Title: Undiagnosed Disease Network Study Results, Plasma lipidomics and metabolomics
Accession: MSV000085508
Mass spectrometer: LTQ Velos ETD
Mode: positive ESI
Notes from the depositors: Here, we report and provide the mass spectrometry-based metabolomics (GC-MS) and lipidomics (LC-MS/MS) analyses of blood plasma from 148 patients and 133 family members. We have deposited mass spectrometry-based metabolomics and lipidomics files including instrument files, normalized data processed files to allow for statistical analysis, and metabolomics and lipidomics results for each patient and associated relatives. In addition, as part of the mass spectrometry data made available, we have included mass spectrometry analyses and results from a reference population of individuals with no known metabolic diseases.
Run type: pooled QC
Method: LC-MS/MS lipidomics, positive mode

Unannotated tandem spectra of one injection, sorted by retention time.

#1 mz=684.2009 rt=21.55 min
peak_list <- data.frame(mz = c(489.0541, 475.0027, 429.0881, 418.9935, 415.0356, 400.9838, 359.0278, 355.0692, 341.0172, 324.9865, 299.0612, 295.1024, 285.0094, 281.0508, 266.9985, 239.0947, 225.0425, 223.0636, 221.0840, 207.0320, 149.0445, 147.0654),
  intensity = c(2, 6, 38, 4, 3, 15, 49, 60, 100, 2, 9, 2, 12, 17, 11, 11, 18, 6, 44, 12, 21, 11))

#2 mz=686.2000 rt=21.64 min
peak_list <- data.frame(mz = c(431.0861, 430.0898, 429.0870, 402.9805, 361.0255, 360.0276, 359.0276, 357.0674, 356.0701, 355.0690, 343.0149, 342.0179, 341.0172, 281.0507, 266.9984, 225.0429, 223.0789, 222.0852, 221.0841, 207.0325, 149.0446, 147.0655),
  intensity = c(52, 15, 20, 17, 47, 20, 44, 52, 30, 49, 100, 47, 85, 22, 13, 27, 17, 14, 54, 18, 35, 22))

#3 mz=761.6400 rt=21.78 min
peak_list <- data.frame(mz = c(743.5445, 186.0057, 184.9953, 183.9990),
  intensity = c(14, 10, 29, 100))

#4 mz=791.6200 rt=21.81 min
peak_list <- data.frame(mz = c(187.0810, 186.0774, 185.0767, 184.0731, 124.9996),
  intensity = c(2, 19, 30, 100, 4))

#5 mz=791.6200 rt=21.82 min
peak_list <- data.frame(mz = c(762.2131, 506.3709, 187.0197, 185.9884, 184.9621, 183.9621),
  intensity = c(1, 1, 1, 15, 33, 100))

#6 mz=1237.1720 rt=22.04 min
peak_list <- data.frame(mz = c(1221.0167, 1220.1947, 1204.9871, 1204.0364, 1202.7753, 1188.7819, 1130.9945, 1130.3048, 1129.5264, 1114.9060, 1114.1151, 1112.9543, 1100.9103, 1100.0135, 1040.9277, 1026.9725, 1025.7422, 1012.8124, 923.5533, 831.7695, 814.6116, 805.0365),
  intensity = c(26, 3, 20, 3, 53, 100, 50, 7, 7, 40, 4, 4, 36, 6, 3, 11, 3, 5, 3, 6, 3, 3))

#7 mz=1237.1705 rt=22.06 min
peak_list <- data.frame(mz = c(1222.3732, 1219.9130, 1218.7869, 1203.8545, 1201.9648, 1201.3212, 1187.8945, 1187.1115, 1129.8785, 1128.9221, 1113.9337, 1113.3209, 1099.8142, 1098.7988, 1025.8152, 1024.9583, 1011.8476, 936.6849, 936.0635, 891.9799, 831.7545, 830.8599),
  intensity = c(3, 32, 8, 34, 30, 13, 100, 13, 70, 14, 56, 19, 62, 9, 14, 2, 9, 2, 4, 3, 8, 11))

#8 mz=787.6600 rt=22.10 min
peak_list <- data.frame(mz = c(769.6475, 768.6180, 186.0212, 185.0288, 184.0110),
  intensity = c(13, 3, 6, 25, 100))

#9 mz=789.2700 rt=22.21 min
peak_list <- data.frame(mz = c(771.6566, 770.6068, 746.5301, 745.4995, 608.1275, 445.0418, 386.0642, 371.9694, 371.0292, 356.0814, 355.0645, 312.0198, 310.9996, 238.0337, 237.0106, 207.0707, 186.0402, 184.9875, 183.9924),
  intensity = c(1, 2, 1, 2, 1, 2, 1, 2, 2, 1, 1, 2, 3, 10, 28, 3, 1, 12, 100))

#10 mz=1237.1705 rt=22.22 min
peak_list <- data.frame(mz = c(1222.1924, 1220.9910, 1219.4489, 1205.0637, 1204.0841, 1202.9335, 1202.1116, 1189.0067, 1187.7852, 1131.0807, 1130.2067, 1117.1265, 1114.9329, 1114.3047, 1100.8207, 1099.0674, 1026.9108, 1012.9451, 966.9143, 836.7951, 832.7178, 831.2898),
  intensity = c(4, 71, 5, 34, 9, 70, 11, 100, 7, 11, 3, 5, 43, 10, 69, 4, 20, 4, 4, 5, 7, 3))

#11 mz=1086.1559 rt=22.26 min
peak_list <- data.frame(mz = c(1070.8948, 1069.9419, 1054.9918, 1054.0076, 1053.3260, 965.9406, 965.1431, 892.0728, 877.9321, 803.9439, 684.0580),
  intensity = c(2, 75, 1, 100, 15, 23, 5, 3, 1, 1, 1))

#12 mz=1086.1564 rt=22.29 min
peak_list <- data.frame(mz = c(1070.7705, 1069.8932, 1068.9196, 1067.7290, 1053.9137, 1052.8925, 1051.5254, 964.8618, 890.9209, 876.7447, 742.8142, 669.0172),
  intensity = c(1, 2, 67, 4, 1, 100, 1, 25, 3, 1, 1, 1))

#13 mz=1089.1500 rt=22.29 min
peak_list <- data.frame(mz = c(1075.0863, 1074.0719, 1073.1516, 1072.0623, 1071.3888, 1056.6974, 1055.9277, 1054.3414, 982.0048, 975.0461, 967.9755, 967.0914, 965.9472, 893.9597, 879.9415),
  intensity = c(1, 1, 1, 65, 13, 1, 100, 2, 1, 1, 26, 6, 4, 3, 2))

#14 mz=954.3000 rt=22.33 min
peak_list <- data.frame(mz = c(313.0947, 312.0984, 311.0973, 281.0500, 239.0755, 238.0795, 237.0791, 225.0432, 223.0638, 221.0840, 207.0686, 163.0602, 149.0445),
  intensity = c(1, 2, 5, 2, 18, 25, 100, 1, 3, 1, 3, 4, 1))

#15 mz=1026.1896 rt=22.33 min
peak_list <- data.frame(mz = c(816.9907, 742.9740, 728.9211, 668.9541, 654.9025, 608.9875, 594.9365, 534.9691, 475.0021, 460.9500, 400.9840, 359.0274, 341.0173, 326.9662, 299.0610, 281.0507, 239.0952, 225.0427, 221.0839, 207.0323, 149.0446, 147.0654),
  intensity = c(7, 26, 100, 16, 31, 18, 50, 35, 11, 34, 29, 8, 16, 8, 12, 24, 11, 15, 59, 9, 61, 32))

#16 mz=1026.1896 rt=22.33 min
peak_list <- data.frame(mz = c(1008.9946, 993.6105, 992.9404, 919.1492, 904.9550, 830.9290, 817.0114),
  intensity = c(12, 3, 100, 1, 33, 4, 3))

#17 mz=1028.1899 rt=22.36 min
peak_list <- data.frame(mz = c(1010.8975, 996.1242, 995.4962, 994.8896, 921.0568, 906.9460, 906.0942, 904.9862, 833.0128, 832.0162, 818.8976),
  intensity = c(15, 2, 2, 100, 1, 26, 6, 3, 2, 1, 3))

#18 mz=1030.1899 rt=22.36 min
peak_list <- data.frame(mz = c(1013.0435, 1012.0040, 997.7258, 996.9179, 922.9568, 909.0118, 908.0951, 906.9714, 834.9568, 821.0010),
  intensity = c(14, 3, 3, 100, 2, 23, 6, 3, 2, 2))

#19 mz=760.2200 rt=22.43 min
peak_list <- data.frame(mz = c(417.0342, 416.0373, 415.0361, 361.0260, 360.0289, 359.0282, 357.0673, 356.0703, 355.0695, 343.0152, 342.0178, 341.0175, 301.0590, 300.0620, 299.0613, 283.0482, 282.0514, 281.0509, 225.0426, 221.0842, 149.0447, 147.0655),
  intensity = c(45, 21, 34, 23, 16, 30, 27, 18, 33, 47, 34, 59, 26, 18, 52, 51, 37, 100, 26, 56, 71, 34))

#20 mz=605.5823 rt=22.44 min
peak_list <- data.frame(mz = c(588.4329, 587.4945, 570.4649, 569.5117, 347.0919, 346.2504, 345.3181, 300.2050, 299.1662),
  intensity = c(95, 5, 99, 5, 1, 81, 5, 5, 100))

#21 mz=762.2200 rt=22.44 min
peak_list <- data.frame(mz = c(638.5836, 419.0310, 418.0345, 417.0338, 361.0256, 357.0670, 344.0155, 343.0149, 342.0177, 341.0173, 301.0590, 300.0619, 299.0612, 283.0482, 282.0514, 281.0509, 223.0801, 221.0841, 184.0732, 151.0415, 149.0447, 147.0654),
  intensity = c(32, 32, 30, 63, 46, 53, 36, 87, 38, 37, 51, 30, 47, 100, 62, 89, 39, 57, 50, 38, 88, 51))

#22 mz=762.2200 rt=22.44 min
peak_list <- data.frame(mz = c(638.5128, 507.0480, 506.0694, 505.0848, 504.1015, 503.0312, 433.0272, 432.0441, 431.0297, 430.0881, 429.0403, 357.0500, 343.0509, 342.0119, 341.0506, 301.0605, 300.0457, 285.0275, 284.0675, 283.0651, 282.0767, 281.0436),
  intensity = c(21, 86, 62, 77, 29, 13, 34, 30, 63, 25, 16, 18, 23, 10, 12, 17, 9, 23, 36, 100, 64, 75))

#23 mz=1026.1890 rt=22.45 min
peak_list <- data.frame(mz = c(742.9733, 728.9215, 668.9503, 654.8998, 608.9880, 594.9366, 534.9699, 475.0009, 460.9499, 415.0347, 400.9838, 359.0288, 341.0167, 326.9637, 299.0599, 281.0507, 239.0947, 225.0425, 221.0840, 207.0315, 149.0445, 147.0653),
  intensity = c(26, 100, 14, 25, 16, 46, 31, 10, 33, 6, 28, 9, 17, 10, 11, 18, 10, 15, 48, 10, 59, 33))

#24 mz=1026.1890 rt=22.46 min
peak_list <- data.frame(mz = c(1008.9073, 993.8867, 992.9638, 991.7714, 919.0700, 904.9681, 904.3492, 830.9578, 816.9934, 742.9855, 683.0076),
  intensity = c(16, 1, 100, 3, 1, 32, 3, 5, 3, 1, 1))

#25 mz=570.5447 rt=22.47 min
peak_list <- data.frame(mz = c(570.5490, 496.5933, 299.3645, 297.3061, 283.3221, 272.3196, 271.2685, 226.0748, 225.1512, 207.1967, 172.0668, 163.1699, 158.1664, 151.0576, 149.1724, 144.1708, 137.1013, 136.0358, 135.0238, 125.1134, 123.0636, 121.0275),
  intensity = c(90, 7, 37, 2, 3, 100, 8, 3, 51, 3, 4, 4, 3, 4, 6, 2, 5, 2, 9, 4, 6, 7))

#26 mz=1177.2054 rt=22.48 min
peak_list <- data.frame(mz = c(1161.0525, 1160.0356, 1145.0673, 1143.7992, 1142.9386, 1128.8397, 1070.9581, 1055.0046, 1054.1062, 1053.4215, 1041.0039, 1040.0736, 1039.2229, 966.9252, 965.8608, 952.9261, 951.9815, 907.1376, 893.1982, 878.6210, 819.0337, 742.9984),
  intensity = c(13, 4, 13, 4, 100, 77, 7, 22, 3, 2, 67, 14, 6, 21, 6, 17, 6, 3, 2, 6, 2, 2))

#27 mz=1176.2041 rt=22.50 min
peak_list <- data.frame(mz = c(1160.1970, 1144.1272, 1142.8184, 1142.0770, 1141.1703, 1128.9612, 1128.0844, 1126.9746, 1088.0344, 1070.0110, 1053.9197, 1039.8918, 965.9770, 965.0118, 951.9091, 951.0861, 906.0007, 892.0568, 877.8250, 876.6833, 831.1404, 817.8568),
  intensity = c(12, 19, 5, 100, 17, 4, 56, 7, 3, 14, 25, 77, 20, 2, 19, 4, 5, 3, 4, 3, 3, 3))

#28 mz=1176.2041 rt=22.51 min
peak_list <- data.frame(mz = c(1159.1338, 1158.2389, 1143.0878, 1141.8228, 1141.0149, 1127.0098, 1118.7825, 1086.9647, 1069.1562, 1053.0625, 1039.0339, 1038.3029, 965.0610, 951.0440, 905.1007, 890.9755, 876.9623, 817.1077, 757.1077, 742.8532, 609.1646, 549.0840),
  intensity = c(11, 7, 11, 5, 100, 53, 2, 1, 18, 16, 73, 8, 23, 20, 2, 2, 6, 3, 1, 2, 2, 2))

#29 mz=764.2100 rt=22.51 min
peak_list <- data.frame(mz = c(584.4883, 509.0332, 508.0724, 507.0431, 506.0388, 505.0445, 435.1161, 434.0226, 433.0045, 432.0316, 431.0409, 358.9628, 357.0342, 345.0445, 344.0312, 343.0497, 300.9647, 284.9951, 284.0099, 282.9994, 281.9910, 280.9871),
  intensity = c(24, 58, 44, 96, 47, 35, 18, 26, 59, 32, 43, 17, 14, 14, 15, 22, 17, 58, 59, 100, 40, 46))

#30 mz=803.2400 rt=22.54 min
peak_list <- data.frame(mz = c(794.2147, 785.5823, 784.3517, 767.5654, 760.4852, 759.4667, 680.5523, 679.5728, 661.6215, 621.5898, 590.2664, 573.7895, 547.6935, 520.8226, 509.3316, 491.2802, 414.3460, 187.1106, 186.0814, 185.0253, 184.0358, 167.0110),
  intensity = c(1, 6, 5, 1, 26, 46, 3, 7, 7, 1, 1, 1, 1, 1, 2, 2, 3, 2, 5, 12, 100, 1))

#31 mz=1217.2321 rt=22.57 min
peak_list <- data.frame(mz = c(1180.4893, 1144.0062, 1055.3269, 961.5319, 926.5646, 923.6374, 910.7248, 910.0046, 900.3218, 831.9135, 830.6097, 819.6338, 818.9371, 813.7572, 799.5556, 796.3870, 783.5690, 617.6480, 616.5748, 536.0375, 378.2037),
  intensity = c(2, 3, 6, 14, 5, 5, 3, 26, 3, 15, 9, 7, 100, 2, 9, 2, 3, 7, 7, 3, 4))

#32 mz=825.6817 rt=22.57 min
peak_list <- data.frame(mz = c(807.6270, 796.6514, 795.9789, 766.6174, 765.5587, 764.5877, 642.6822, 184.8906, 184.0222),
  intensity = c(16, 1, 2, 19, 6, 1, 1, 3, 100))

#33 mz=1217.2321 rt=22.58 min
peak_list <- data.frame(mz = c(1201.4482, 1200.8083, 1199.3671, 1177.0607, 1157.0273, 1084.8501, 1065.6212, 1026.4554, 985.7746, 984.8829, 961.6656, 910.1963, 818.6490, 806.7827, 805.9076, 799.6548, 789.1152, 719.3785, 616.6754, 572.8290, 510.6616, 346.0425),
  intensity = c(7, 5, 8, 14, 7, 4, 4, 6, 7, 6, 14, 15, 100, 5, 18, 22, 5, 5, 15, 4, 4, 6))

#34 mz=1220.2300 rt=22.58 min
peak_list <- data.frame(mz = c(1210.8851, 1202.1754, 1176.7678, 1131.5471, 1024.9277, 991.4752, 965.5861, 911.7905, 840.7852, 828.4611, 825.6888, 821.2382, 820.2509, 819.2523, 806.4532, 804.4991, 781.7574, 764.4320, 655.8109, 616.4832, 511.6001, 473.3221),
  intensity = c(7, 11, 5, 8, 10, 10, 16, 27, 8, 6, 16, 100, 99, 89, 21, 10, 13, 7, 8, 21, 8, 10))

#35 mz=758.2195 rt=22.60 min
peak_list <- data.frame(mz = c(503.1054, 475.0024, 429.0883, 415.0359, 400.9842, 359.0280, 355.0692, 344.9758, 341.0172, 326.9651, 299.0611, 285.0090, 281.0508, 266.9989, 239.0948, 225.0425, 223.0632, 221.0841, 207.0320, 184.0734, 149.0446, 147.0654),
  intensity = c(4, 7, 17, 55, 5, 38, 43, 10, 72, 12, 50, 9, 100, 8, 11, 20, 3, 46, 13, 4, 48, 24))

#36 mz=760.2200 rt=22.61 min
peak_list <- data.frame(mz = c(417.0342, 416.0385, 415.0352, 361.0258, 359.0277, 357.0670, 356.0700, 355.0690, 343.0148, 342.0175, 341.0169, 301.0583, 300.0612, 299.0607, 283.0478, 282.0511, 281.0504, 225.0426, 221.0839, 184.0730, 149.0444, 147.0652),
  intensity = c(42, 22, 28, 23, 28, 32, 19, 27, 47, 28, 57, 21, 21, 47, 54, 39, 100, 30, 61, 38, 69, 34))

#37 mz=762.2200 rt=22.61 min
peak_list <- data.frame(mz = c(638.5842, 419.0312, 417.0345, 361.0260, 357.0682, 344.0139, 343.0151, 342.0185, 341.0171, 301.0593, 299.0605, 283.0479, 282.0511, 281.0505, 225.0421, 223.0798, 221.0839, 184.0728, 151.0413, 149.0447, 147.0652, 146.9814),
  intensity = c(100, 12, 20, 14, 16, 11, 29, 10, 13, 17, 13, 35, 20, 28, 9, 14, 17, 35, 11, 32, 16, 16))

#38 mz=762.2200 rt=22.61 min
peak_list <- data.frame(mz = c(744.9588, 638.5330, 507.0925, 506.0588, 505.1398, 504.0118, 503.0232, 433.1446, 432.0673, 431.0731, 430.0486, 429.0682, 359.1131, 356.9858, 343.0428, 301.0274, 300.1609, 285.0116, 284.0259, 283.0015, 281.9873, 281.0357),
  intensity = c(4, 100, 24, 19, 20, 8, 3, 9, 11, 15, 7, 4, 4, 6, 6, 4, 4, 7, 12, 32, 15, 19))

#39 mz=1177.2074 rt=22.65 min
peak_list <- data.frame(mz = c(1160.9840, 1160.1943, 1145.0037, 1143.1223, 1142.5010, 1128.9586, 1070.8802, 1069.1689, 1054.9741, 1053.8949, 1040.8855, 967.0317, 965.9600, 892.9651, 878.8287, 818.8710, 816.9144, 810.2108, 804.9487, 669.0265, 610.9570, 565.1400),
  intensity = c(100, 33, 28, 99, 35, 44, 23, 4, 42, 15, 70, 24, 5, 14, 3, 6, 4, 3, 3, 3, 3, 4))

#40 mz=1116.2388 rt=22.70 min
peak_list <- data.frame(mz = c(922.8806, 729.9330, 630.6320, 614.6224, 612.6183, 542.1299, 424.0685, 413.3043, 353.8875, 296.2490, 280.2642, 264.2678, 263.2521, 262.2528, 250.2527, 198.0573, 181.8431, 107.0528),
  intensity = c(5, 5, 10, 8, 7, 4, 4, 5, 5, 4, 15, 28, 6, 100, 8, 5, 5, 5))

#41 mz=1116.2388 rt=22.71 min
peak_list <- data.frame(mz = c(1100.2219, 1099.5453, 1084.1195, 1082.0912, 1067.9683, 1010.0336, 1009.1605, 994.0323, 993.1691, 980.1680, 979.1340, 955.7538, 954.7235, 906.1437, 905.1901, 818.0524, 792.7380, 631.6122, 630.5716, 614.6252, 612.5948, 262.1985),
  intensity = c(21, 8, 15, 13, 46, 53, 15, 100, 18, 12, 10, 13, 22, 17, 10, 9, 13, 11, 61, 13, 36, 34))

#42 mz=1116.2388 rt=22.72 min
peak_list <- data.frame(mz = c(1099.1456, 1098.3267, 1083.1104, 1080.9185, 1067.0865, 1026.2617, 1009.1057, 1008.4826, 993.6425, 992.9528, 978.9199, 954.7141, 904.9737, 890.9460, 830.9308, 817.1008, 792.6028, 630.5577, 614.6859, 612.5629, 264.2569, 262.1466),
  intensity = c(26, 7, 12, 15, 38, 3, 44, 8, 4, 100, 11, 19, 25, 7, 4, 7, 10, 34, 7, 28, 5, 19))

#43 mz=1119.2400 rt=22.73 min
peak_list <- data.frame(mz = c(1102.0299, 1085.9177, 1084.1029, 1070.0487, 1012.4993, 1011.8504, 1010.2949, 996.0394, 994.9617, 993.9947, 982.1231, 955.6589, 908.2057, 893.8707, 685.3937, 632.7153, 631.5934, 630.9694, 614.4120, 613.6026, 612.1373, 264.2683),
  intensity = c(39, 8, 19, 27, 4, 60, 5, 100, 19, 5, 12, 4, 9, 6, 4, 4, 17, 4, 6, 6, 3, 9))

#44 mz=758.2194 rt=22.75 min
peak_list <- data.frame(mz = c(598.5922, 503.1076, 475.0024, 429.0886, 415.0365, 400.9836, 359.0285, 355.0696, 344.9763, 341.0175, 326.9653, 299.0613, 285.0094, 281.0510, 266.9992, 239.0950, 225.0428, 221.0842, 207.0322, 184.0732, 149.0447, 147.0655),
  intensity = c(7, 4, 7, 18, 52, 5, 40, 45, 12, 78, 13, 51, 8, 100, 8, 10, 22, 48, 13, 81, 45, 26))

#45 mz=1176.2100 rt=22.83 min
peak_list <- data.frame(mz = c(1159.1528, 1158.0475, 1141.0995, 1122.4785, 1119.8026, 1088.0212, 1069.1960, 1052.9587, 1038.9020, 891.7263, 873.7037, 802.8795, 521.8826),
  intensity = c(14, 64, 23, 30, 16, 12, 26, 8, 100, 10, 8, 9, 11))

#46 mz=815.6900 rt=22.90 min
peak_list <- data.frame(mz = c(797.5950, 796.5458, 185.9949, 184.9904, 183.9992),
  intensity = c(18, 2, 8, 25, 100))

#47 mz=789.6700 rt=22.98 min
peak_list <- data.frame(mz = c(771.6176, 770.5854, 186.0524, 185.0461, 184.0729),
  intensity = c(6, 10, 3, 19, 100))

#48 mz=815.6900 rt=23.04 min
peak_list <- data.frame(mz = c(797.6203, 186.0344, 185.0176, 184.0101),
  intensity = c(22, 10, 31, 100))

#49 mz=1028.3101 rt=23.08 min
peak_list <- data.frame(mz = c(958.6411, 837.7534, 800.4177, 570.2947, 541.9896, 313.0964, 312.0988, 311.0970, 305.0194, 281.0517, 239.0756, 238.0795, 237.0791, 225.0482, 223.0631, 221.0856, 207.0688, 163.0603),
  intensity = c(1, 1, 1, 1, 1, 2, 2, 4, 1, 2, 16, 22, 100, 2, 3, 2, 4, 3))

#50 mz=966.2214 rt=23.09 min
peak_list <- data.frame(mz = c(669.9562, 668.9554, 595.9364, 594.9365, 535.9694, 534.9698, 475.0036, 461.9523, 460.9509, 401.9828, 400.9841, 341.0171, 299.0607, 282.0511, 281.0508, 239.0945, 225.0427, 222.0849, 221.0842, 207.0322, 149.0447, 147.0654),
  intensity = c(100, 46, 52, 29, 33, 30, 11, 21, 23, 14, 18, 14, 13, 11, 21, 18, 18, 21, 79, 13, 90, 42))

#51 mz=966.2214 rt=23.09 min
peak_list <- data.frame(mz = c(683.0079, 668.9545, 608.9866, 594.9362, 534.9695, 475.0029, 460.9504, 415.0362, 400.9841, 359.0284, 355.0692, 344.9760, 341.0171, 299.0606, 281.0506, 239.0941, 225.0424, 221.0840, 207.0320, 167.0553, 149.0446, 147.0653),
  intensity = c(5, 100, 10, 63, 51, 12, 34, 7, 21, 7, 10, 5, 13, 11, 23, 15, 22, 74, 13, 7, 69, 33))

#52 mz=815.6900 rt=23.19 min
peak_list <- data.frame(mz = c(797.6417, 796.7733, 186.0309, 185.0016, 184.0135),
  intensity = c(21, 2, 10, 29, 100))

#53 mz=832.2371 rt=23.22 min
peak_list <- data.frame(mz = c(489.0553, 429.0884, 418.9944, 415.0362, 400.9840, 359.0283, 355.0694, 344.9759, 341.0174, 326.9654, 299.0612, 295.1027, 285.0094, 281.0509, 266.9987, 239.0948, 225.0426, 221.0841, 207.0321, 167.0551, 149.0447, 147.0655),
  intensity = c(3, 7, 3, 25, 13, 14, 100, 6, 30, 7, 25, 3, 16, 52, 13, 11, 14, 49, 8, 2, 27, 13))

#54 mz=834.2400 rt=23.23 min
peak_list <- data.frame(mz = c(431.0861, 417.0344, 416.0368, 415.0358, 359.0277, 357.0672, 356.0700, 355.0693, 343.0153, 342.0178, 341.0171, 299.0612, 283.0480, 282.0513, 281.0508, 239.0948, 225.0426, 223.0803, 222.0845, 221.0841, 149.0446, 147.0654),
  intensity = c(10, 19, 12, 18, 9, 69, 50, 100, 12, 9, 20, 23, 17, 17, 44, 12, 11, 11, 12, 51, 25, 12))

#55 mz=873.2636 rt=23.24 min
peak_list <- data.frame(mz = c(862.8420, 856.4284, 854.7715, 843.7242, 838.7620, 836.6736, 835.6371, 825.7753, 815.5532, 814.5270, 813.5893, 788.7169, 748.6725, 731.5695, 711.5405, 710.8284, 703.2584, 693.5834, 688.7554, 615.6144, 601.5964, 269.1172),
  intensity = c(6, 8, 13, 14, 4, 12, 27, 11, 7, 35, 100, 7, 4, 8, 5, 11, 4, 4, 7, 4, 6, 10))

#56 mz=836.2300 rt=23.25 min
peak_list <- data.frame(mz = c(777.5965, 776.5912, 653.6036, 652.5992, 417.0332, 359.0644, 358.0670, 357.0672, 356.0701, 355.0692, 343.0156, 301.0585, 299.0612, 283.0480, 282.0511, 281.0508, 223.0805, 222.0850, 221.0839, 149.0446, 147.0653, 146.9815),
  intensity = c(11, 37, 27, 100, 11, 12, 15, 41, 22, 26, 10, 10, 10, 20, 11, 19, 15, 10, 27, 17, 8, 13))

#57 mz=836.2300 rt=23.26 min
peak_list <- data.frame(mz = c(818.9979, 777.5474, 776.5447, 652.6174, 507.0797, 506.0848, 505.1331, 433.0468, 431.0682, 430.1312, 359.0677, 358.0563, 357.0653, 356.0995, 355.0468, 284.0477, 283.0655, 282.0580, 281.0439, 269.0247, 268.0626, 266.9987),
  intensity = c(5, 44, 100, 6, 7, 4, 9, 3, 6, 3, 15, 23, 55, 28, 29, 3, 10, 7, 11, 4, 3, 6))

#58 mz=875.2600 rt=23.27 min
peak_list <- data.frame(mz = c(857.7883, 849.5989, 836.8484, 835.5753, 816.5717, 815.3959, 787.2914, 713.3860, 692.8319, 639.4482, 635.3583, 578.3780, 573.3580, 528.1606, 504.2316, 183.9796),
  intensity = c(9, 3, 7, 31, 100, 82, 6, 13, 18, 13, 16, 8, 7, 3, 3, 4))

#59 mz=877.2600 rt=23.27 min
peak_list <- data.frame(mz = c(858.5764, 851.0429, 848.1070, 841.3079, 836.0013, 818.5129, 817.5249, 800.5011, 789.9571, 704.4721, 694.4478, 693.5173, 641.3314, 639.5347, 594.7585, 587.3536, 554.3494, 528.1783, 475.1016, 280.9644, 185.0119, 183.9965),
  intensity = c(2, 10, 8, 4, 3, 25, 20, 8, 2, 3, 3, 2, 8, 3, 4, 7, 16, 5, 3, 3, 6, 100))

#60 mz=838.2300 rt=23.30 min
peak_list <- data.frame(mz = c(779.6083, 778.6068, 655.6212, 654.6136, 653.6003, 652.5957, 632.6317, 359.0650, 358.0657, 357.0672, 283.0467, 223.0794, 146.9815),
  intensity = c(2, 58, 2, 100, 4, 1, 5, 1, 1, 3, 1, 1, 19))
